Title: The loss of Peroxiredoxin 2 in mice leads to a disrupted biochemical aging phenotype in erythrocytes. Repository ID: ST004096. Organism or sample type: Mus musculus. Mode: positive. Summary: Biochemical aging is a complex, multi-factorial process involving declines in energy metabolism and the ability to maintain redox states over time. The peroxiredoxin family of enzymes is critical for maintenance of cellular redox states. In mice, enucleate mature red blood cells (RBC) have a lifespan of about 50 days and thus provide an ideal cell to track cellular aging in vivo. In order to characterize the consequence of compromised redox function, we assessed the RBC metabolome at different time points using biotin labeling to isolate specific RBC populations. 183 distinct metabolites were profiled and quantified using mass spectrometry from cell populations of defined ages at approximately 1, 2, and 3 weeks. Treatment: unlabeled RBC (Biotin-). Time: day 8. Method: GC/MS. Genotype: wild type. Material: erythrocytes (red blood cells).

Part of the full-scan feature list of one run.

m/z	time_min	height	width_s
237.1	3.50	1.3e5	1
66.9	3.50	7.4e4	2
51.2	3.50	7.9e4	3
83.4	3.50	6.2e4	2
68.0	3.51	2.8e5	2
52.1	3.51	1.3e5	1
111.3	3.51	1.2e5	2
265.1	3.51	7.0e4	1
178.1	3.52	2.6e5	1
132.5	3.52	1.0e5	1
179.2	3.52	7.9e4	1
249.0	3.52	7.2e4	1
162.3	3.52	2.0e5	1
177.3	3.52	6.3e4	2
221.2	3.52	6.2e4	1
151.1	3.53	2.5e5	1
206.5	3.53	1.5e5	2
133.1	3.53	1.4e5	3
193.2	3.53	9.9e4	4
63.9	3.54	2.9e5	1
187.2	3.54	1.0e5	3
62.9	3.54	1.0e5	3
169.1	3.54	8.9e4	2
167.9	3.54	6.2e4	2
140.4	3.54	1.5e5	2
78.7	3.54	1.0e5	2
150.4	3.54	6.6e4	2
110.2	3.54	6.6e4	2
280.2	3.54	6.0e4	3
65.3	3.55	1.4e5	1
280.8	3.55	1.3e5	2
93.0	3.55	5.8e4	3
83.2	3.55	2.4e5	1
53.0	3.55	2.3e5	2
97.1	3.55	2.1e5	1
154.2	3.55	1.4e5	1
126.1	3.55	1.3e5	1
88.1	3.55	1.3e5	1
96.1	3.55	1.1e5	2
81.1	3.55	1.0e5	2
